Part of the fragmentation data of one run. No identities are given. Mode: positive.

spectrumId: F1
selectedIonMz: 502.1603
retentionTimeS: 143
123.0379|74,170.0559|75,185.1076|96,186.0853|96,197.0739|65,
224.0460|60,239.0081|66,242.1408|65,259.1814|53,261.1084|88,
311.1510|63,318.1293|100,319.1406|54,327.0518|85,343.8758|74,
418.0817|69,418.2321|71,432.2227|82,439.0190|65,464.1822|84,
472.1136|81,483.4678|82

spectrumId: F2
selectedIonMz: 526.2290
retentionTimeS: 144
133.0486|55,139.0398|33,145.0508|35,195.0998|100,195.1309|38,
197.0629|43,197.1298|43,211.0759|79,227.1155|36,241.1489|47,
250.0997|39,251.1145|47,252.1158|39,253.0880|61,263.1039|43,
265.0066|34,284.1625|38,293.1144|76,307.9578|35,311.1227|41,
347.1507|34,441.1460|34

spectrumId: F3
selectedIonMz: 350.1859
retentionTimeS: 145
114.0994|68,123.0490|51,144.0609|53,164.0515|8,207.0370|41,
233.0922|41,247.0469|47,250.9650|8,253.0763|14,265.1199|51,
284.1558|67,288.1238|46,293.1497|27,299.1949|100,309.2045|46,
315.1509|42,320.0719|80,328.1998|35,335.1109|21,341.1387|81,
346.2985|33

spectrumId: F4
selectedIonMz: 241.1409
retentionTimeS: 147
123.0798|26,129.0660|38,132.1016|100,145.0528|33,159.0712|34,
159.9701|30,165.1277|37,181.0835|35,195.1308|43,196.0984|34,
197.1341|45,205.0822|36,207.0627|31,207.0942|34,223.1662|26,
241.1411|83

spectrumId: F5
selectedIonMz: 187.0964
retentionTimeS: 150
95.0960|82,105.0675|43,113.0634|67,116.9648|39,123.0813|100,
151.0796|45,152.0768|44,153.0910|49,160.0883|29,163.0549|38,
169.0864|51,169.1188|31,170.1052|51

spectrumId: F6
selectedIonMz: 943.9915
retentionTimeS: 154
177.0984|31,291.0807|21,307.1561|20,369.1905|26,409.1633|25,
455.1895|27,455.6561|34,467.1855|30,468.1893|28,579.1584|24,
581.1264|23,684.9443|26,696.9420|28,724.1301|25,759.1932|19,
760.7222|17,776.9110|20,804.0399|28,829.0738|18,881.8684|22,
901.7260|17,943.9872|100

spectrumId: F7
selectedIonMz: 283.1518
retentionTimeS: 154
95.9906|15,97.0296|16,99.0452|17,137.0592|18,147.0807|14,
155.0503|27,189.0094|17,209.1161|14,227.0706|24,243.0049|13,
247.0658|18,249.0477|17,250.1186|14,255.1235|22,257.0194|22,
259.0216|14,259.0440|19,265.0067|12,265.1348|18,266.1406|15,
267.1599|13,283.1540|100

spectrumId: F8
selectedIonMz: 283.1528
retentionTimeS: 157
109.0682|27,125.0772|28,163.0700|23,205.1591|5,214.8992|21,
217.1226|31,218.0668|28,223.1275|19,227.0765|29,231.1144|22,
233.0011|18,237.1156|29,239.9587|22,240.1497|26,247.1281|21,
249.1009|10,251.0891|35,265.1360|25,280.8878|23,283.1537|100

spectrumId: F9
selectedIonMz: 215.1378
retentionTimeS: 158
93.0682|40,108.0863|27,109.1014|40,131.0542|49,141.0498|43,
154.1233|43,155.1040|32,155.1202|35,172.1330|36,197.1298|37,
198.1498|41,199.0996|26,215.1417|100

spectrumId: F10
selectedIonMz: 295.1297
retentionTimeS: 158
97.0276|23,115.0341|22,116.0720|18,123.1129|16,168.9792|14,
183.9922|23,185.0562|27,197.1214|20,220.9917|15,239.1065|14,
254.0480|22,262.7299|3,275.1303|23,278.1160|16,282.0751|6,
295.1282|100

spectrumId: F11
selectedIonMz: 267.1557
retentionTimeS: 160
97.0687|32,99.0431|35,135.0787|32,174.1005|32,177.0057|21,
208.0594|23,219.9762|36,231.1023|19,233.1163|18,260.8483|22,
267.1587|100

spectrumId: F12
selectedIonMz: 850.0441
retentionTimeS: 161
207.1428|34,245.9419|25,249.9267|30,251.0625|34,307.9785|31,
320.9330|31,331.0075|32,402.1043|28,484.9244|27,499.1718|28,
501.1902|27,547.2687|38,569.8996|25,633.1238|33,700.2988|34,
741.1379|26,741.2623|29,759.2418|26,761.1437|34,807.9927|100,
809.0009|30,850.0519|62

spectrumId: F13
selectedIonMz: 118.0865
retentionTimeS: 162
110.9510|10,118.0844|100

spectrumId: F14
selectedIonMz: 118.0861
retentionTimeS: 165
78.4704|14,118.0871|100

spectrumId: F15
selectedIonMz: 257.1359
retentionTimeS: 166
95.0618|6,99.0451|5,107.0882|6,111.0829|11,135.0810|6,
137.0637|10,140.0801|6,154.1282|10,157.1190|5,161.0959|9,
169.0799|8,194.1517|6,199.1024|12,200.2007|5,217.0610|7,
239.1514|10,240.1619|7,241.1365|8,248.0258|7,257.1369|100

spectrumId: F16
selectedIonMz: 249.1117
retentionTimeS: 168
129.0682|15,159.0775|21,167.0723|16,170.0688|11,171.0424|13,
187.0794|15,188.0784|12,189.0556|12,189.0802|12,193.1337|12,
199.0773|15,200.0432|20,203.0716|12,205.0936|14,216.1044|34,
216.1307|21,231.0600|14,231.0986|17,231.1416|18,241.1025|21,
247.1124|15,249.1154|100

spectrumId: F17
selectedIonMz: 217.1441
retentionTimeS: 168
95.0851|70,111.0431|58,113.0950|54,113.9804|48,131.1066|52,
140.9969|56,143.1127|39,174.0742|52,180.1004|61,183.1008|49,
189.0939|68,189.8793|36,190.0656|61,193.0647|46,199.1024|73,
201.0877|18,201.1149|100,201.1469|58,206.0941|61

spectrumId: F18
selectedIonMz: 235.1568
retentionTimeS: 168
99.0768|40,101.0614|40,105.0654|22,109.0640|32,121.0985|37,
141.0677|33,143.0509|34,143.0699|36,156.0816|42,173.1496|18,
174.0814|42,181.1290|44,189.0904|31,189.1295|28,201.1497|31,
215.1644|40,217.1042|62,218.1143|33,219.0992|100

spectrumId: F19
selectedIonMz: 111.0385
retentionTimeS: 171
86.9989|60,96.9728|38,105.0165|100,109.0391|95

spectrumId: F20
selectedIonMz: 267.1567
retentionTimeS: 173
95.0831|16,153.0885|17,175.0855|16,189.0830|15,197.0767|15,
202.9753|12,234.0218|17,244.0004|6,245.0480|15,249.0255|18,
251.1318|7,251.8380|8,252.1757|13,267.1552|100

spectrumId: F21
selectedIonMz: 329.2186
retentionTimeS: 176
83.0470|17,96.0879|17,105.0357|18,112.0851|19,149.0612|21,
155.0699|16,155.1102|16,159.0761|19,175.1170|41,191.1799|17,
215.1381|16,221.0980|24,241.0871|27,264.1270|16,267.1531|16,
286.0622|16,287.1200|19,303.0341|17,311.1264|21,313.1540|18,
313.1870|17,329.2178|100

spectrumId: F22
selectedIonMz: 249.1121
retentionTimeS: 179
117.0680|67,117.0917|64,149.0303|19,149.0594|49,156.9522|60,
159.0797|63,169.1111|77,170.0741|77,170.0949|15,188.0875|100,
194.9477|44,195.0976|30,203.0603|42,204.0814|38,205.0795|64,
232.8282|37,233.1317|49

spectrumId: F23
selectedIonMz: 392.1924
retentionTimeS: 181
137.0638|29,149.0196|35,154.0937|25,166.0743|28,177.0878|24,
207.0626|23,207.1000|23,219.0986|50,237.9890|36,260.1489|100,
261.1572|24,283.1346|23,287.1663|27,291.1281|24,308.9843|23,
311.1266|24,329.0972|26,330.0716|31,356.2088|27,358.1888|23,
385.1109|24,392.1909|37

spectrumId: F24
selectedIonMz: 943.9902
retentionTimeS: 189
143.0724|52,205.0943|50,236.1340|34,263.0910|50,265.1037|40,
307.1071|34,354.9079|39,359.2128|38,361.1898|38,365.2019|39,
367.2169|37,448.9926|37,469.2328|37,482.0658|51,509.1211|41,
603.1945|54,605.2071|38,627.2901|38,681.0163|37,799.1091|37,
804.0732|39,943.9861|100

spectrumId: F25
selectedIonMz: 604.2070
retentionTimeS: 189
94.0701|10,173.0659|12,174.0693|9,177.0534|14,185.0481|16,
200.9243|10,205.0903|11,236.1524|12,265.1069|20,309.0994|10,
313.0440|10,323.0520|11,355.9648|12,369.2285|9,386.1570|10,
393.2877|10,395.1111|12,441.1457|14,473.0991|11,489.1362|10,
527.1620|10,604.2046|100

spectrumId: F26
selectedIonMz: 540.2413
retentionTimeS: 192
137.0591|66,151.0830|47,163.0719|54,164.0780|32,177.0913|93,
178.1210|31,181.0477|61,191.0645|30,203.1112|32,221.1161|95,
235.0751|44,253.1363|30,254.0955|36,281.0864|30,287.1358|42,
300.1342|39,331.1513|100,332.1606|33,345.1708|30,353.1909|36,
494.2009|33,497.0909|29

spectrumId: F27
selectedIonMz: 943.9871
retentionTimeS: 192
191.0673|32,233.0739|30,244.1246|49,285.0612|39,305.0030|32,
395.1980|32,415.0752|39,441.1250|30,446.2671|33,459.1080|58,
464.9406|33,543.2071|32,547.1914|30,559.1308|32,590.1750|29,
611.1734|44,665.2186|31,725.7138|30,804.3550|39,857.2067|35,
865.2517|44,943.9897|100

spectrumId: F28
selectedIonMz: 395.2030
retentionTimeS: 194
118.0897|73,121.0438|78,149.0618|54,161.0632|74,162.0714|91,
181.0461|62,182.0559|72,183.1170|62,228.0811|70,251.1193|66,
286.2136|95,297.1078|54,309.1555|53,319.1300|65,322.2557|59,
345.1599|58,351.1504|76,377.1201|64,377.3208|76,379.2115|59,
389.3120|58,393.2891|100

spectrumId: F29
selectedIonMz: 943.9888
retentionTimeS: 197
235.1025|29,293.1291|21,297.0803|22,304.0316|18,308.1600|21,
311.0422|18,321.1360|33,375.0073|27,401.1083|23,483.2536|19,
490.1830|18,492.2273|19,499.6115|21,503.2127|26,520.1108|21,
529.2863|23,629.8167|18,713.1779|21,759.3787|18,795.2975|21,
854.7928|19,943.9877|100

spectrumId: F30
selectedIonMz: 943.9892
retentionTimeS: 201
95.0522|24,177.1672|32,251.2075|26,252.1031|25,306.0977|25,
309.1730|29,309.2274|34,313.1039|23,313.1636|37,328.9998|21,
354.2305|21,412.2047|25,418.2689|21,499.1942|26,532.2223|29,
557.1162|22,587.8305|22,649.0850|27,651.2088|26,743.1041|22,
778.5516|31,943.9884|100

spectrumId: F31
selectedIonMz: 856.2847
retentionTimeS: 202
145.0576|55,151.0334|49,170.0534|51,181.0516|100,184.1716|44,
225.1037|57,251.0658|55,252.1726|53,264.0819|46,295.0794|48,
309.2674|65,343.1022|49,344.0971|45,403.0737|44,491.5310|43,
492.9954|62,496.0368|47,499.1987|56,525.6797|54,549.1447|62,
614.7222|44,650.0933|45

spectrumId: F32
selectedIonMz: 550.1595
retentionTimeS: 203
218.0669|38,237.1494|30,281.2078|30,295.1101|37,303.0239|33,
335.2091|36,337.1086|53,338.1086|36,339.1021|32,341.0175|34,
376.1981|35,401.1483|36,417.0988|34,426.1483|32,453.2573|31,
489.9413|29,493.2956|40,516.3595|28,519.0961|30,526.9952|31,
538.5055|38,550.1591|100

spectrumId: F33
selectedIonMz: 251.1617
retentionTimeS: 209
93.0817|10,171.0816|48,178.0124|53,183.9035|42,204.9999|42,
209.1996|30,233.0711|45,233.8761|20,251.1599|100

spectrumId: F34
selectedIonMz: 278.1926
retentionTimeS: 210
115.0592|10,117.0960|57,119.0813|81,123.0843|64,149.0279|75,
159.1165|72,171.1700|99,174.8990|42,191.1197|57,193.1008|55,
203.0378|52,217.0499|66,245.1541|53,253.9215|52,260.1234|100,
261.1954|40,261.2308|41,262.0958|60

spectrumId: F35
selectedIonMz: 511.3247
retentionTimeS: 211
89.0590|100,133.0850|45,144.0776|56,161.0683|64,171.0607|42,
177.1143|100,205.1136|47,237.1494|53,243.1628|54,290.9585|53,
309.6976|54,334.1690|53,435.2618|51,483.2714|47,484.6665|59,
494.2939|48,498.4978|50,502.8207|55,505.2908|52,505.7939|42,
508.2559|45,509.2872|55

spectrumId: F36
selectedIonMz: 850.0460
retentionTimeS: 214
207.0600|34,219.1104|41,221.0834|40,278.1493|36,305.0656|43,
380.3390|32,402.1524|33,404.0802|50,439.2775|36,455.2614|37,
471.9541|35,481.9525|35,555.2176|41,631.6495|41,632.0992|33,
655.9749|33,656.1951|36,676.0505|38,733.1988|34,759.2040|35,
808.0031|100,850.0494|43

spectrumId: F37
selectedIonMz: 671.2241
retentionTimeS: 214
83.0489|36,181.0481|100,199.0661|40,247.0720|36,251.1055|33,
274.1586|36,293.1123|42,311.1441|33,313.0934|35,325.0825|36,
325.1744|40,332.1263|32,343.1501|37,351.2250|48,373.1275|33,
411.1641|47,418.4438|39,419.9620|36,421.2136|34,547.1621|36,
667.7029|38,669.2758|44

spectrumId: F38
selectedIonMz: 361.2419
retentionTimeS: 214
95.9069|43,101.0575|36,105.0328|33,131.0475|32,156.1066|42,
163.0764|100,180.0605|40,192.0827|55,197.1243|36,206.1484|38,
233.1529|32,247.1689|32,272.1052|45,291.1928|43,295.0726|34,
295.1375|40,301.1461|39,308.1916|37,326.1754|35,333.1378|38,
345.2007|33,359.2016|36

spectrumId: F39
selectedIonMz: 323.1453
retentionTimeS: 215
95.0522|23,97.0277|18,165.1815|11,165.9258|7,203.9651|16,
213.0121|18,215.1529|24,221.1130|13,269.1359|16,307.1317|8,
307.2014|13,313.1462|19,321.2112|7,323.1463|100

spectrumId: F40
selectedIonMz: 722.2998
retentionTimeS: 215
163.0727|10,167.1033|10,177.0905|10,181.0500|100,218.0699|12,
301.1099|10,313.1005|10,313.1497|12,315.1299|10,324.1537|15,
325.0897|11,326.1467|11,333.1451|10,343.1000|28,344.1157|10,
357.1738|11,365.2059|14,407.2434|13,414.0272|13,493.2119|10,
538.2797|14,698.8273|12

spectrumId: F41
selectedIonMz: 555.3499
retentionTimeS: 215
133.0877|84,140.0850|52,161.0658|65,167.0698|38,177.1117|54,
221.1426|45,265.1653|35,268.0688|41,280.1023|48,287.0956|37,
309.1871|36,339.3347|36,357.1024|38,371.2177|46,386.0986|37,
427.9684|34,452.1577|39,494.7760|50,524.8143|37,525.3109|45,
546.8284|100,550.3196|38

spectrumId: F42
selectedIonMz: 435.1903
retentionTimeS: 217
107.0484|99,108.0584|38,121.0390|98,125.1196|52,126.0441|32,
139.0376|38,139.0563|49,141.0868|30,179.1042|30,181.0489|42,
221.1367|44,280.1157|35,281.0714|35,310.2018|39,380.2384|36,
399.2040|31,403.1619|38,417.2025|77,417.2448|36,418.2163|48,
419.1874|33,435.1947|100

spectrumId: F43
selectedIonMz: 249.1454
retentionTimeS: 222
136.0857|88,159.0813|56,189.0475|71,190.9465|79,195.1087|51,
203.0716|100,205.0481|92,206.1313|89,208.0910|47,213.2094|28,
215.1412|76,230.1997|58,231.1779|56,233.1347|60

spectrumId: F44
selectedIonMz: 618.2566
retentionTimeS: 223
139.0772|10,141.0960|12,151.0806|11,165.0842|11,244.1215|11,
265.1424|13,269.9352|10,298.1674|10,299.1947|13,318.1328|11,
335.0779|9,347.1728|12,364.9283|14,413.2666|10,533.2544|11,
565.2913|12,573.2455|15,575.1700|9,615.3174|17,615.5501|14,
615.7622|16,618.2571|100

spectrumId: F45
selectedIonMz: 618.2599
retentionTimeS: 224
134.0548|49,209.0814|87,215.1003|43,261.1630|59,265.1068|51,
266.1440|48,269.1487|77,278.0497|43,279.0815|64,311.0808|45,
339.2246|61,353.4002|43,387.0989|43,391.2874|48,393.2126|64,
407.2270|58,409.3881|56,507.5791|50,548.1713|45,561.1586|49,
562.3082|61,618.2534|100

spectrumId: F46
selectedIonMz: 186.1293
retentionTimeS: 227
121.1094|23,132.8812|28,147.0805|100,152.0791|85,153.1327|84,
163.1106|44,167.1031|92,181.1316|49

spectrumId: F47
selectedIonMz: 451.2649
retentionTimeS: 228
149.0957|32,171.0996|19,184.1136|26,223.1364|20,225.7931|21,
232.2128|25,239.1556|23,241.0470|23,267.1597|22,271.1026|28,
287.1576|25,299.0366|26,366.0152|21,369.2169|21,374.1341|20,
379.2269|23,395.0992|33,412.1561|30,418.2077|24,427.1306|29,
449.2512|29,451.2629|100

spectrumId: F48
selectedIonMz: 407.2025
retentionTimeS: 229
129.0547|53,173.1156|48,189.1056|37,227.1251|100,228.1291|40,
242.1624|61,245.1460|35,247.0937|37,251.1303|79,265.1360|37,
293.1428|49,305.0967|41,321.1717|41,337.1335|53,341.2119|37,
341.2413|41,347.1830|37,389.2295|41,391.2480|50,400.2090|41,
405.1830|41,407.1984|97

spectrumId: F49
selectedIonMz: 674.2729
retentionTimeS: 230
123.0754|16,133.0691|21,133.0852|16,135.0764|17,181.0510|100,
182.0451|17,194.1213|21,199.0594|26,240.0757|14,242.0263|20,
257.1499|18,269.1454|15,301.1096|29,328.1384|17,343.1022|26,
459.1079|15,523.1711|15,540.2411|16,571.3005|15,602.6079|23,
629.3179|20,656.1691|16

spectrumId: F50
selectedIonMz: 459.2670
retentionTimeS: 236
107.0820|49,125.0971|49,154.1211|100,159.0761|46,171.1048|92,
172.1387|54,183.1007|57,197.1213|61,208.0994|50,210.1463|61,
212.0902|48,221.0861|63,237.1063|48,245.1413|50,246.0167|46,
265.0938|47,337.1005|49,387.2200|67,412.1559|49,416.2584|50,
441.2724|65,442.2528|52

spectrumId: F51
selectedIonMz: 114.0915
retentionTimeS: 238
94.0450|31,114.0916|100

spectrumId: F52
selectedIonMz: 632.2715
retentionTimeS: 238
167.0697|100,181.0567|51,210.1636|65,217.1137|43,231.1022|48,
312.6711|54,315.1154|45,325.1642|43,330.9460|41,339.1806|57,
377.1894|44,418.1466|45,419.1228|41,430.0143|47,436.3530|50,
445.1296|70,451.2489|48,462.2097|44,475.1940|41,550.1650|45,
578.2922|41,617.3121|41

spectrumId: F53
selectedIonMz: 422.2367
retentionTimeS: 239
93.0701|61,97.0648|65,151.0684|50,199.0912|46,209.0786|46,
213.1116|84,217.1144|79,218.1109|62,227.1249|49,228.1321|54,
231.1240|57,238.1023|46,243.1534|50,245.1337|100,246.1447|44,
267.1045|45,321.1859|85,375.2231|43,378.2443|51,387.2095|96,
388.2006|66,406.2488|46

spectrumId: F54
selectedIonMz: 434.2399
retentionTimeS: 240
89.0712|53,121.0438|100,158.9734|69,167.0697|67,176.1472|67,
187.1118|59,191.0700|67,196.1040|52,215.1469|68,231.0993|59,
233.0800|75,243.2061|70,278.9255|60,291.1076|70,320.9081|52,
321.1646|68,337.1080|53,373.1619|55,375.9165|56,377.2281|59,
390.2461|66,421.1726|63

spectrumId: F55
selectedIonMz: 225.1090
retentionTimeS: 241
99.0470|42,133.0988|35,141.9687|13,142.9462|44,160.9293|27,
204.0073|18,207.1341|34,210.1606|39,225.1126|100

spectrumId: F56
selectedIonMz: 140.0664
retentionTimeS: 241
84.9593|57,102.9734|100,120.9869|54,121.0262|31,140.0683|41

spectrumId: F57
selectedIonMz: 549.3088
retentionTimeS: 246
101.0634|49,111.0410|32,133.0851|100,133.9696|36,134.8846|47,
146.0961|42,167.1120|50,177.1130|66,188.1001|72,200.1247|35,
208.1281|32,212.2466|34,263.1166|50,354.8253|36,356.9743|36,
387.2161|47,466.0298|38,471.0170|35,481.7906|42,503.3375|43,
511.3705|41,512.2700|35

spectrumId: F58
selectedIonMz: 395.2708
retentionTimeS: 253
99.0431|31,105.0673|23,109.0992|19,118.0863|100,149.1053|25,
151.1098|18,175.1117|22,183.1249|19,189.1211|23,195.0668|20,
207.1398|22,207.1713|24,209.1101|21,211.1359|39,217.1605|19,
245.0790|19,278.1938|23,279.1843|23,283.1611|16,334.9868|25,
357.2071|22,361.2537|21

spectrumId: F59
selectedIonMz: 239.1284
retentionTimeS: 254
95.8542|11,105.0332|68,105.1183|2,106.0334|12,107.0882|9,
111.0829|12,117.0911|26,117.1496|6,123.0444|25,126.9830|16,
145.0623|13,162.1700|8,163.0166|12,163.0754|100,164.0106|9,
164.0798|43,165.0765|10,167.2058|11,175.1143|11,219.0071|4,
239.1248|58

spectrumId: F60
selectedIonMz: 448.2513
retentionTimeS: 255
89.0730|29,111.0829|28,123.0783|45,125.0949|41,137.0962|28,
141.0913|37,162.9532|32,187.1038|29,189.1376|34,227.1287|100,
227.1622|29,228.1320|41,246.1476|29,249.0411|30,309.1937|30,
373.2384|27,375.2613|32,380.0789|27,387.2552|26,413.2207|46,
414.2247|30,425.1595|27

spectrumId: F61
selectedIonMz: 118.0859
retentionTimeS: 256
109.0349|5,118.0860|100

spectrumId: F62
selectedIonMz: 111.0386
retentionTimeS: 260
79.0190|80,79.0579|12,87.0044|60,88.0218|53,88.0505|41,
88.1075|21,92.9857|42,97.0303|100,99.0095|78,100.0348|47

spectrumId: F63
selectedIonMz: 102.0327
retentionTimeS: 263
82.9745|31,88.0235|40,92.8956|11,97.0276|100,99.0293|40

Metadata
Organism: Homo sapiens
Instrument: maXis
Study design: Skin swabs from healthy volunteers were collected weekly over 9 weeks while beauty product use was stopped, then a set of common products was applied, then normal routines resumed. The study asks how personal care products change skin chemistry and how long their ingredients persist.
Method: C18 positive ESI, maXis Q-TOF
Time: week 0.5
Clinical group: healthy
Treatment: personal products before study
Material: skin swab, Arm
Data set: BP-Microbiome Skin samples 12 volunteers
